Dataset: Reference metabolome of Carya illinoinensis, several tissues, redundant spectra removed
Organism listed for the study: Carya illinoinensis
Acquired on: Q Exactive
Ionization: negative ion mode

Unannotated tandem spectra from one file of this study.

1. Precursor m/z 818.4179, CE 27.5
61.9870 100

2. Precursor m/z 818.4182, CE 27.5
61.9870 100
80.9639 3

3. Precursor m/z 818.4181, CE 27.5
61.9870 100

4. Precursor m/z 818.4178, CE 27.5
61.9870 100

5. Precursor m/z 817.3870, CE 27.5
59.0125 11
61.9870 6
71.0125 11
89.0231 8
101.0232 8
209.1176 100
210.1209 5
227.1283 9
397.1346 25
415.1451 5

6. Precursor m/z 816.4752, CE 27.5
61.9870 100

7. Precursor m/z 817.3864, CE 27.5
59.0125 12
61.9870 10
71.0125 10
89.0232 10
101.0233 8
209.1176 100
210.1210 6
227.1283 9
397.1348 22
817.3792 6

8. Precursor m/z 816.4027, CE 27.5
61.9870 100

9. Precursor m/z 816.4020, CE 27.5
61.9870 100

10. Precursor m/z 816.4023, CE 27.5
61.9870 100

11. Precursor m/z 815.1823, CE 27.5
61.9870 10
80.9639 9
88.9868 9
314.0577 10
461.1027 12
489.0967 24
652.1226 20
653.1300 100
654.1329 17
815.1843 32

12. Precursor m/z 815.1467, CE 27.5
59.0125 17
85.0282 22
93.0334 18
191.0554 100
367.0605 26
369.0395 18
371.0556 34
385.0724 28
399.0507 26
407.0780 19

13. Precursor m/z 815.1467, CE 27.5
59.0125 17
85.0282 22
93.0334 18
191.0554 100
367.0605 26
369.0395 18
371.0556 34
385.0724 28
399.0507 26
407.0780 19

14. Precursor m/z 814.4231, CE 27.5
61.9870 100

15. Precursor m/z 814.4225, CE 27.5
61.9870 100

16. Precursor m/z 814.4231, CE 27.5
61.9870 100

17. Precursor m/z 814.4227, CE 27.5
61.9870 100

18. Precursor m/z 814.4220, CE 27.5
61.9870 100

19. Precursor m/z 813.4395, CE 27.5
78.9577 67
80.9639 17
96.9683 13
152.9949 15
209.1176 61
241.0113 29
255.2327 43
709.3823 14
781.4158 8
813.4390 100

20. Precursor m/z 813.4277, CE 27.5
59.0125 5
61.9870 14
163.1119 6
207.1022 5
209.1177 100
210.1210 6
227.1283 11
253.0924 8
289.1809 17
307.1915 16

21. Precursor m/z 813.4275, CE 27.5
59.0124 3
61.9870 100
71.0125 3
75.0074 6
88.9868 4
209.1176 24
227.1282 5
289.1808 4
307.1907 9
753.4592 4

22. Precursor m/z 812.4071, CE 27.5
61.9870 100

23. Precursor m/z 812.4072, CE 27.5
61.9870 100

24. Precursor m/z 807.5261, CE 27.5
59.0125 5
71.0125 5
171.1017 5
195.1383 21
253.0925 26
277.2171 12
293.2121 75
294.2150 6
295.2275 100
296.2312 8

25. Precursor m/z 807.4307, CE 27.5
61.9871 43
78.9577 19
80.9639 26
82.9596 10
209.1176 100
210.1212 11
227.1279 19
253.0916 22
293.2120 83
445.2074 12

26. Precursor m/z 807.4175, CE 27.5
59.0125 19
61.9869 12
71.0490 10
95.0489 9
195.1384 12
205.1225 11
223.1335 100
253.0924 13
287.1654 40
305.1757 84

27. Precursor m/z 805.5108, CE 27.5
195.1384 9
223.1335 7
253.0925 16
275.2014 7
293.2120 100
294.2154 8

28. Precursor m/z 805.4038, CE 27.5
61.9870 84
71.0125 11
78.9577 11
78.9847 8
79.9560 19
80.9639 88
94.9796 20
164.9852 13
225.0068 26
805.4025 100

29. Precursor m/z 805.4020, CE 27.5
61.9870 100
63.9912 11
71.0125 4
78.9846 4
79.9560 8
80.9638 43
94.9796 10
164.9854 8
225.0069 14
805.4040 45

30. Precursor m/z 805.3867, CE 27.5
59.0125 19
61.9870 41
71.0125 18
89.0232 15
101.0232 13
197.1175 86
209.1176 100
227.1283 17
397.1346 39
415.1456 11

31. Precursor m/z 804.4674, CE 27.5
59.0125 17
61.9870 62
78.9578 41
80.9639 11
209.1176 100
227.1283 12
295.2276 46
659.3570 16
730.4294 97
731.4312 21

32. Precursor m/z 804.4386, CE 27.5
61.9870 100

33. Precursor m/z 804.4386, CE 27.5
61.9870 100

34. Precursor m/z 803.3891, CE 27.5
61.9870 100
71.0125 13
78.9577 9
78.9845 9
79.9560 20
80.9638 97
94.9795 23
164.9853 17
225.0068 28
803.3876 99

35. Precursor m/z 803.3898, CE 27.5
61.9870 100
71.0126 5
78.9578 6
79.9560 7
80.9639 42
94.9796 9
148.9904 4
164.9853 7
225.0068 11
803.3878 41

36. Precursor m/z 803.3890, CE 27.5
61.9870 67
71.0125 10
79.9560 33
80.9639 84
94.9796 20
148.9904 9
152.9851 8
164.9854 16
225.0070 27
803.3881 100

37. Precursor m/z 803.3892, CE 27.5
61.9870 15
71.0125 9
78.9846 6
79.9560 34
80.9639 71
94.9796 16
152.9852 7
164.9853 14
225.0069 25
803.3884 100

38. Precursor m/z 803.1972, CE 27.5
61.9870 80
71.0125 55
171.1017 89
175.0389 48
209.1178 100
211.1336 96
329.0446 42
341.2326 65
346.0479 51
459.1078 99

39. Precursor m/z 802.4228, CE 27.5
61.9870 100

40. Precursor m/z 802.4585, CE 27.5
61.9870 100

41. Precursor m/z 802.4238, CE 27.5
61.9870 100
311.2228 3

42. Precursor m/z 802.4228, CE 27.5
61.9870 100

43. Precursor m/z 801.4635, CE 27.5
61.9870 100
209.1178 9
295.2279 4

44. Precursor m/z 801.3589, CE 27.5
61.9870 21
71.0125 10
78.9846 9
79.9560 16
80.9639 90
94.9796 21
164.9855 16
209.1178 9
225.0069 30
801.3577 100

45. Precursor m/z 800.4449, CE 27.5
61.9870 100

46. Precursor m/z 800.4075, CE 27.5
61.9870 100

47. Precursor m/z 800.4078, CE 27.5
61.9870 100

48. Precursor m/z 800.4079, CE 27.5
61.9870 100

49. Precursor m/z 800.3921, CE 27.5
61.9870 100

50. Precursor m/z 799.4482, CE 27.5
59.0124 8
61.9869 10
195.1379 8
209.1178 96
210.1209 7
227.1288 13
253.0925 23
275.2014 10
293.2122 100
294.2152 9

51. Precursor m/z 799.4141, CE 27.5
71.0125 11
79.9561 19
80.9639 100
94.9795 23
164.9854 17
225.0069 29
709.3835 69
710.3868 14
781.4041 17
799.4185 50

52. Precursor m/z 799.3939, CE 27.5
61.9870 23
71.0125 12
79.9560 33
80.9639 78
94.9796 15
148.9903 7
152.9851 6
164.9852 12
225.0068 22
799.3938 100

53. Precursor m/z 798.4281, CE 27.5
61.9870 100

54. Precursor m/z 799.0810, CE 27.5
185.0602 3
187.0393 4
229.0501 14
257.0452 6
285.0402 100
286.0437 9
364.9968 50
365.9998 5

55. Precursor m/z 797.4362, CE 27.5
71.0125 10
78.9846 8
79.9560 18
80.9639 91
94.9796 21
148.9906 8
152.9854 9
164.9855 16
225.0069 26
797.4354 100

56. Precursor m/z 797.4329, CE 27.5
59.0125 14
61.9869 11
181.1232 12
207.1020 37
225.1127 67
293.2121 100
294.2155 11
461.2019 17
737.4121 46
738.4163 11

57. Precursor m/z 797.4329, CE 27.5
59.0125 18
61.9871 20
109.0648 20
207.1021 60
223.1335 26
225.1126 20
253.0929 21
293.2123 100
724.4194 23
737.4117 34

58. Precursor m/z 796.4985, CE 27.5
61.9870 41
78.9578 56
80.9639 58
209.1177 79
225.0069 18
241.1441 57
255.2327 100
704.4496 50
722.4602 31
779.3914 21

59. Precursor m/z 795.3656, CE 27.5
60.9918 17
88.9868 100
89.0231 7
209.1180 3
471.3475 8

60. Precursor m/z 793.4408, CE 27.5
71.0126 8
79.9560 13
80.9639 78
94.9796 18
134.9748 7
148.9905 8
152.9854 7
164.9854 14
225.0070 25
793.4405 100

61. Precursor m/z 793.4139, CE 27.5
61.9870 10
78.9577 14
113.0963 8
209.1176 63
227.1280 17
253.0920 15
293.2121 100
294.2136 8
295.2277 22
793.4255 16

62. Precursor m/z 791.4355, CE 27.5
61.9870 29
78.9578 100
80.9638 18
152.9948 45
171.1015 9
209.1182 26
277.2159 18
293.2121 24
343.2482 17
743.5804 8

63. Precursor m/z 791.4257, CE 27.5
71.0125 7
78.9847 5
79.9560 15
80.9639 76
94.9796 16
148.9902 5
164.9854 12
225.0070 21
555.2562 5
791.4248 100

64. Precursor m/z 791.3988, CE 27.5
61.9870 10
71.0125 11
78.9577 22
207.1021 27
209.1175 71
225.1130 17
227.1286 11
253.0927 23
291.1965 100
293.2119 39

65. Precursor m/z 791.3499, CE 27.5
59.0125 100
227.1284 57
269.0818 31
287.1505 21
311.0923 30
314.1156 29
326.1156 28
329.1391 73
341.1393 35
791.3560 74

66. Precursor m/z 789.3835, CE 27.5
61.9870 49
71.0125 33
78.9578 56
152.9951 19
171.1018 29
209.1178 100
227.1284 15
289.1813 23
291.1967 15
307.1910 25

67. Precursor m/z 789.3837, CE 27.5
61.9870 27
71.0125 67
171.1017 57
201.1127 22
209.1176 100
253.0923 24
289.1809 66
309.2067 28
343.2487 28
789.3887 28

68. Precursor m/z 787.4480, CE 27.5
59.0125 9
61.9870 16
71.0125 14
78.9576 10
197.1175 32
209.1176 100
227.1282 16
253.0923 19
291.1972 12
309.2070 41

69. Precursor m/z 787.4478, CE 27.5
61.9870 12
71.0125 17
78.9578 10
171.1017 14
197.1178 25
209.1177 100
227.1279 14
253.0926 17
291.1967 13
309.2071 38

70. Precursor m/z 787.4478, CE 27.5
71.0125 6
116.9274 47
171.1017 14
209.1176 100
210.1210 6
225.1491 8
227.1284 12
253.0925 15
341.2329 66
342.2365 7

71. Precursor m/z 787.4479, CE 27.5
171.1018 8
193.1226 8
209.1176 100
210.1211 6
225.1491 12
227.1282 10
243.1596 6
253.0925 15
341.2330 70
342.2365 7

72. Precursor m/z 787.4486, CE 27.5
83.0490 5
171.1019 7
193.1228 7
209.1177 100
210.1211 6
225.1491 10
227.1284 11
253.0926 15
341.2331 64
342.2370 7

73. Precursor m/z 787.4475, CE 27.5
61.9870 69
71.0125 89
78.9578 73
171.1019 30
207.1022 50
209.1176 61
225.1127 35
291.1967 39
293.2122 100
787.4456 54

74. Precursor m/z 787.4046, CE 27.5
61.9870 100
71.0124 19
78.9578 35
152.9945 17
171.1018 13
197.1172 13
209.1182 22
223.1334 20
309.2075 17
787.4107 31

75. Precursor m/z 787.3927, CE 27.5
61.9870 15
71.0125 14
78.9577 17
79.9560 18
80.9639 94
94.9796 20
164.9854 16
225.0069 23
295.2277 13
787.3863 100

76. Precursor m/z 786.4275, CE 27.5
61.9870 100

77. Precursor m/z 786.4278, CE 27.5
61.9870 100
78.9577 4

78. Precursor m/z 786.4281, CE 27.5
61.9870 100

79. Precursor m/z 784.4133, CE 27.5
61.9870 100

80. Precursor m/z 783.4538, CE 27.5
59.0124 9
61.9870 10
183.1384 6
195.1380 8
211.1333 100
212.1371 7
253.0924 13
293.2122 67
294.2155 7
447.2237 9

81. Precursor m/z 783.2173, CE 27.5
65.0019 11
97.0283 9
121.0284 27
149.0234 8
165.0184 63
193.0135 28
300.9989 7
315.0509 100
316.0538 10
395.0074 33

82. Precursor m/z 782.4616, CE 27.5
61.9870 10
78.9577 42
111.0805 15
140.0109 15
195.1381 11
197.1177 60
291.1963 21
293.2119 65
309.2069 60
782.4604 100

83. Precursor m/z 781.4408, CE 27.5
71.0125 11
78.9847 9
79.9560 17
80.9639 100
94.9796 20
134.9747 9
152.9853 9
164.9854 19
225.0067 27
781.4402 69

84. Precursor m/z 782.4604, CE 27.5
78.9577 51
80.9639 48
195.1384 21
209.1181 13
223.1332 20
225.0073 13
291.1966 58
293.2123 100
295.2269 18
782.4597 45

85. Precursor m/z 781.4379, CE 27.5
59.0125 15
71.0124 11
79.9560 11
80.9638 52
94.9796 11
209.1176 100
225.0071 15
253.0921 15
275.2007 9
293.2122 72

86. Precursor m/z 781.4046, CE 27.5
71.0125 10
78.9846 7
79.9560 45
80.9638 94
94.9795 20
148.9904 8
164.9854 15
225.0069 31
763.3929 20
781.4041 100

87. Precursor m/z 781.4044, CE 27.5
71.0125 8
79.9560 100
80.9638 74
94.9796 16
164.9853 14
225.0068 27
425.1482 7
763.3938 42
764.3983 11
781.4045 37

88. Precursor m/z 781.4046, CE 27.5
71.0125 9
79.9560 100
80.9639 100
94.9796 21
134.9747 9
164.9854 16
225.0070 38
763.3929 41
764.3967 11
781.4046 58

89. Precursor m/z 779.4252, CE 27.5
71.0125 7
78.9847 6
79.9560 12
80.9638 66
94.9796 16
148.9905 9
152.9855 6
164.9854 13
225.0069 23
779.4243 100

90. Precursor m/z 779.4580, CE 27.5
59.0125 22
78.9577 4
195.1381 8
205.1225 7
223.1333 80
235.0816 5
253.0922 9
277.2169 100
278.2202 10
459.2229 7

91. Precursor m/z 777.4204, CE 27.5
61.9869 17
78.9577 21
152.9943 7
209.1178 100
227.1284 23
235.0812 8
253.0924 15
295.2280 65
445.2077 10
777.4268 46

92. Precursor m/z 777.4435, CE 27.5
59.0125 15
177.1276 25
195.1383 55
203.1069 27
221.1176 18
223.1334 14
237.1492 41
247.1336 60
293.2121 100
777.4428 97

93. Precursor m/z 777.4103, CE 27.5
71.0124 8
78.9576 9
78.9846 6
79.9560 15
80.9639 67
94.9796 16
164.9854 9
225.0069 11
255.2318 6
777.4105 100

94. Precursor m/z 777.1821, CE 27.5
61.9870 16
75.0074 26
161.0235 19
214.0263 16
279.0660 15
382.0849 15
579.1076 17
596.1110 100
597.1172 55
759.1736 14

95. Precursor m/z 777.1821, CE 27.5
61.9870 14
161.0235 20
187.0392 9
214.0265 18
279.0657 16
382.0842 17
579.1076 19
596.1109 100
597.1169 59
759.1725 11

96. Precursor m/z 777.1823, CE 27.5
61.9870 15
161.0235 20
214.0266 19
279.0661 20
382.0839 15
421.0701 12
579.1075 18
596.1109 100
597.1174 59
759.1726 15

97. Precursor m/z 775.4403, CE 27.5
61.9870 14
71.0125 5
78.9577 16
152.9945 7
243.2367 2
277.2166 3
295.2267 8
476.5763 2
739.4620 7
775.4404 100

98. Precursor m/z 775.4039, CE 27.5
61.9871 18
78.9577 100
96.9590 10
152.9949 47
171.1014 10
209.1177 49
227.1282 15
293.2121 72
329.2337 12
529.2989 10

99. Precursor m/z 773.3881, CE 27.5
61.9869 30
78.9577 100
152.9948 40
171.1018 11
207.1019 16
209.1175 23
291.1958 11
293.2123 43
295.2270 17
737.4102 15

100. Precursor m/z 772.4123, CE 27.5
61.9870 100

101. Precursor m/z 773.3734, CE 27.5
59.0125 18
61.9870 60
71.0125 14
96.9586 23
209.1175 100
227.1286 31
253.0926 14
327.2177 31
431.0907 18
773.3667 23

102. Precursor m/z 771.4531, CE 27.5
59.0125 9
71.0126 10
78.9578 14
171.1022 12
209.1176 100
225.1124 9
227.1283 14
253.0928 23
291.1962 13
293.2120 88

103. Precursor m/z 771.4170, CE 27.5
153.0912 6
163.1121 5
171.1019 13
209.1177 100
210.1210 6
227.1284 14
253.0924 9
289.1811 7
307.1914 23
325.2020 13

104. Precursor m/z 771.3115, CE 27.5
61.9870 8
78.9578 4
79.9561 3
96.9589 100

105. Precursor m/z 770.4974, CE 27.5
78.9577 19
140.0109 6
152.9948 3
195.1383 20
277.2169 17
295.2276 100
296.2311 11
492.2739 4
770.4984 37

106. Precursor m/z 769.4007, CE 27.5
171.1016 32
195.1381 15
209.1176 37
223.1333 100
235.0818 24
253.0925 24
289.1807 20
327.2173 61
459.2235 18
769.4010 24

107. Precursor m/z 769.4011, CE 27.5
59.0124 7
69.0331 5
71.0125 8
111.0803 7
179.1069 7
197.1175 83
198.1208 5
209.1177 9
309.2067 5
769.4005 100

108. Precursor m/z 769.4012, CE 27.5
59.0125 8
71.0125 9
171.1020 8
179.1070 6
197.1176 62
209.1178 22
289.1815 7
291.1962 6
309.2077 5
769.4013 100

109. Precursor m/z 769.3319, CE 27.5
61.9870 10
71.0125 9
79.9560 15
80.9638 83
94.9796 18
148.9905 7
152.9852 7
164.9853 15
225.0070 28
769.3314 100

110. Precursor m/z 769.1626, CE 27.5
151.0027 17
161.0236 17
293.0456 25
473.0515 50
474.0587 58
475.0655 9
606.1011 100
607.1065 26
619.1091 16
769.1600 42

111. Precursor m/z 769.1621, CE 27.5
151.0029 8
178.9976 12
265.0504 9
293.0454 100
294.0496 12
457.0559 34
475.0662 8
606.1008 34
607.1085 47
769.1618 14

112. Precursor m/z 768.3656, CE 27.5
61.9870 100

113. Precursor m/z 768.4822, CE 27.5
61.9869 7
78.9577 42
80.9637 8
152.9949 23
195.1383 31
277.2168 22
293.2123 68
295.2277 96
296.2313 7
768.4837 100

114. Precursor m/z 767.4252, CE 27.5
71.0124 7
78.9845 5
79.9561 9
80.9639 63
94.9796 15
134.9745 5
148.9904 7
164.9853 12
225.0067 20
767.4250 100

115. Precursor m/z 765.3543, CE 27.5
60.9917 18
88.9867 100
89.0231 15

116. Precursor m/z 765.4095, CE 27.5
71.0125 10
78.9846 10
79.9560 17
80.9639 100
94.9796 22
148.9903 10
152.9854 8
164.9854 17
225.0069 31
765.4095 100

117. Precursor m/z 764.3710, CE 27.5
61.9870 100

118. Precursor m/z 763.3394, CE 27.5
60.9918 17
88.9868 100
89.0232 4
209.1176 4
